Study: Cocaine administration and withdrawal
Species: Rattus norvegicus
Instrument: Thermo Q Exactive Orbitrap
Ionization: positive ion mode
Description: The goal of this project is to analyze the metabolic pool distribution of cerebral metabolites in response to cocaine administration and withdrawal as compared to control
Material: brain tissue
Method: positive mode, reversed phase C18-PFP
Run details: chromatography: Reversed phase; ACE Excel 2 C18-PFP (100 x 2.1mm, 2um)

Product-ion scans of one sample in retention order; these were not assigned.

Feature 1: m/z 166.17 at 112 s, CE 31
mz <- c(120.22, 149.09)
intensity <- c(100, 3)

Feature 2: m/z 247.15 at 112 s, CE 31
mz <- c(72.20, 118.06, 184.17, 229.10, 230.09)
intensity <- c(13, 100, 6, 8, 34)

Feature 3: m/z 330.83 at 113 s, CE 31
mz <- c(120.16, 166.07)
intensity <- c(6, 100)

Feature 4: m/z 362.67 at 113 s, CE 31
mz <- c(116.28, 166.20, 195.04, 196.15, 197.19, 198.10, 200.11, 234.31, 235.57, 250.08, 256.04, 257.19, 285.17, 286.24, 287.08, 288.06, 300.03, 302.27, 303.42, 307.08, 307.69, 314.56, 316.03, 316.84, 320.38, 327.35, 330.20, 331.08, 332.23, 335.01, 339.21, 344.12, 345.23, 346.09, 352.88, 354.20)
intensity <- c(5, 24, 10, 16, 14, 17, 7, 5, 6, 5, 4, 24, 19, 9, 32, 9, 5, 8, 7, 5, 6, 4, 15, 10, 5, 4, 31, 12, 6, 6, 4, 100, 31, 9, 32, 14)

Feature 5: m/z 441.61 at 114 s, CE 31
mz <- c(165.93, 167.13, 223.12, 249.32, 261.11, 276.13, 277.16, 277.83, 280.29, 295.31, 296.12, 303.54, 320.07, 338.66, 339.68, 343.14, 354.20, 383.66, 395.05, 396.48, 397.34, 405.23, 406.31, 408.25, 410.15, 413.53, 414.33, 420.12, 422.25, 423.24, 424.19, 424.95, 429.96, 431.47, 432.31, 433.42)
intensity <- c(10, 11, 10, 12, 49, 26, 7, 7, 16, 8, 12, 11, 10, 7, 7, 6, 8, 13, 19, 35, 16, 31, 15, 10, 8, 24, 16, 13, 9, 100, 71, 14, 15, 9, 24, 23)

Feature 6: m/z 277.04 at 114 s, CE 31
mz <- c(147.08, 231.17, 232.03, 258.23, 259.15)
intensity <- c(100, 3, 2, 2, 32)

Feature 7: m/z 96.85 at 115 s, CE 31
mz <- c(55.16, 67.22, 69.18, 78.55, 79.19, 88.10, 97.02)
intensity <- c(38, 10, 77, 6, 100, 6, 2)

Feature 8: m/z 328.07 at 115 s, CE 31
mz <- c(310.15)
intensity <- c(100)

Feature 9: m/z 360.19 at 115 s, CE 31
mz <- c(124.06, 180.12, 198.11)
intensity <- c(3, 3, 100)

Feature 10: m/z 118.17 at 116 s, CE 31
mz <- c(72.12, 100.11)
intensity <- c(100, 2)

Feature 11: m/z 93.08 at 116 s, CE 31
mz <- c(57.17, 75.03)
intensity <- c(9, 100)

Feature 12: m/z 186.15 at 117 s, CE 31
mz <- c(77.05, 95.05, 104.09, 109.35, 110.11, 111.13, 120.07, 123.09, 125.05, 126.07, 127.14, 129.26, 138.06, 139.17, 140.13, 141.11, 142.21, 143.10, 149.10, 151.14, 153.19, 154.10, 157.07, 158.07, 159.12, 167.06, 168.22, 169.03, 170.01)
intensity <- c(4, 3, 4, 3, 42, 6, 4, 21, 3, 8, 3, 3, 3, 13, 10, 5, 3, 9, 6, 14, 4, 4, 16, 9, 2, 68, 43, 100, 36)

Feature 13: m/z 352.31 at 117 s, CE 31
mz <- c(122.11, 178.01, 187.73, 195.08, 199.04, 223.00, 224.08, 231.04, 237.19, 275.25, 283.16, 318.63, 332.53, 334.16, 335.12, 340.60)
intensity <- c(2, 9, 7, 11, 4, 100, 5, 18, 4, 4, 10, 3, 9, 5, 4, 24)

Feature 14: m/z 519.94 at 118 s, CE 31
mz <- c(154.17, 196.10, 357.93)
intensity <- c(3, 100, 26)

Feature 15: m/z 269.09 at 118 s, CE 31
mz <- c(206.08, 223.09, 252.00, 253.09)
intensity <- c(13, 28, 100, 3)

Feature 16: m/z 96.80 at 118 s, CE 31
mz <- c(55.15, 67.22, 68.24, 69.09, 79.10)
intensity <- c(44, 4, 6, 71, 100)

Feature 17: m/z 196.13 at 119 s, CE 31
mz <- c(89.08, 121.08, 133.10, 140.16, 151.19, 164.05, 168.09, 169.23, 177.13, 178.08, 181.04, 196.11)
intensity <- c(10, 76, 11, 6, 2, 49, 100, 9, 6, 3, 14, 6)

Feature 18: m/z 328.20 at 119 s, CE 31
mz <- c(304.33, 310.13)
intensity <- c(2, 100)

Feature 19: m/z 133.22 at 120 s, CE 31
mz <- c(73.10, 86.14, 87.20, 101.03, 105.13, 114.18, 115.10)
intensity <- c(7, 100, 10, 12, 2, 5, 30)

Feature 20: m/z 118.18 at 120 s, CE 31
mz <- c(72.11, 100.09)
intensity <- c(100, 2)

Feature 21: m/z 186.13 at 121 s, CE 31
mz <- c(77.17, 85.15, 95.03, 97.22, 104.14, 109.40, 110.08, 111.12, 113.08, 120.05, 121.24, 123.11, 125.14, 126.08, 127.12, 129.14, 138.17, 139.08, 140.12, 141.07, 142.05, 143.10, 144.08, 149.19, 150.62, 151.24, 153.01, 153.97, 157.11, 158.19, 159.16, 167.07, 168.25, 169.01, 170.07)
intensity <- c(4, 2, 5, 2, 6, 4, 56, 8, 2, 7, 2, 24, 4, 8, 2, 3, 5, 15, 13, 7, 3, 11, 3, 11, 8, 14, 4, 6, 15, 6, 2, 83, 55, 100, 46)

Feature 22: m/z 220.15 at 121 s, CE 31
mz <- c(72.13, 90.16, 116.04, 174.22, 184.09, 202.10)
intensity <- c(2, 39, 4, 4, 25, 100)

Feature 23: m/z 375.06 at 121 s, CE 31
mz <- c(340.10, 356.98, 358.01)
intensity <- c(62, 18, 100)

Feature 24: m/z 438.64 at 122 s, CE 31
mz <- c(196.26, 209.32, 223.25, 242.94, 266.16, 276.23, 282.12, 302.79, 308.06, 309.12, 328.82, 337.03, 341.13, 344.96, 347.96, 355.43, 362.84, 364.03, 366.15, 367.19, 368.04, 373.18, 376.02, 377.10, 378.01, 379.12, 379.95, 381.47, 410.29, 411.23, 414.38, 420.02, 420.99, 425.03, 429.11, 429.81)
intensity <- c(22, 13, 20, 8, 19, 26, 13, 8, 7, 12, 13, 9, 13, 9, 8, 9, 23, 9, 10, 12, 8, 13, 23, 11, 10, 28, 12, 12, 10, 8, 20, 97, 100, 16, 14, 12)

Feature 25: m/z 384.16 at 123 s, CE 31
mz <- c(220.13, 221.14, 252.10, 253.11)
intensity <- c(4, 5, 100, 6)

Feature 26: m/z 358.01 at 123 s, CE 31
mz <- c(137.04, 154.03, 196.07, 340.08)
intensity <- c(3, 2, 100, 14)

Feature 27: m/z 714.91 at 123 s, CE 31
mz <- c(330.25, 357.47, 358.13, 427.61, 435.23, 437.33, 518.99, 520.03, 552.18, 552.89, 585.27, 604.14, 605.19, 606.15, 611.62, 623.94, 636.09, 641.68, 642.48, 650.98, 660.43, 665.84, 669.99, 676.47, 680.37, 682.72, 683.67, 688.58, 691.82, 693.57, 695.25, 696.31, 698.27, 700.95, 704.39, 705.36)
intensity <- c(4, 39, 100, 5, 10, 5, 3, 9, 5, 3, 3, 25, 5, 3, 3, 2, 3, 5, 13, 3, 6, 3, 3, 2, 4, 4, 4, 4, 5, 7, 6, 6, 6, 12, 8, 3)

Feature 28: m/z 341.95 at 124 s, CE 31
mz <- c(121.20, 180.16, 207.08, 253.17, 256.15, 258.15, 264.19, 267.12, 268.34, 269.52, 270.24, 271.27, 280.21, 285.45, 295.06, 296.17, 297.09, 299.34, 300.23, 304.32, 306.30, 311.23, 312.05, 313.25, 314.18, 315.19, 319.11, 320.80, 323.21, 324.15, 324.91, 326.17, 326.86, 332.01, 332.74, 334.32)
intensity <- c(5, 100, 3, 5, 3, 3, 8, 5, 3, 4, 7, 3, 4, 2, 15, 8, 7, 8, 9, 4, 7, 6, 7, 3, 3, 6, 4, 3, 26, 28, 22, 6, 3, 10, 19, 3)

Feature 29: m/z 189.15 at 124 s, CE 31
mz <- c(132.12, 143.09, 171.01)
intensity <- c(19, 100, 55)

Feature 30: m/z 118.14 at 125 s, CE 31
mz <- c(72.09, 100.09)
intensity <- c(100, 2)
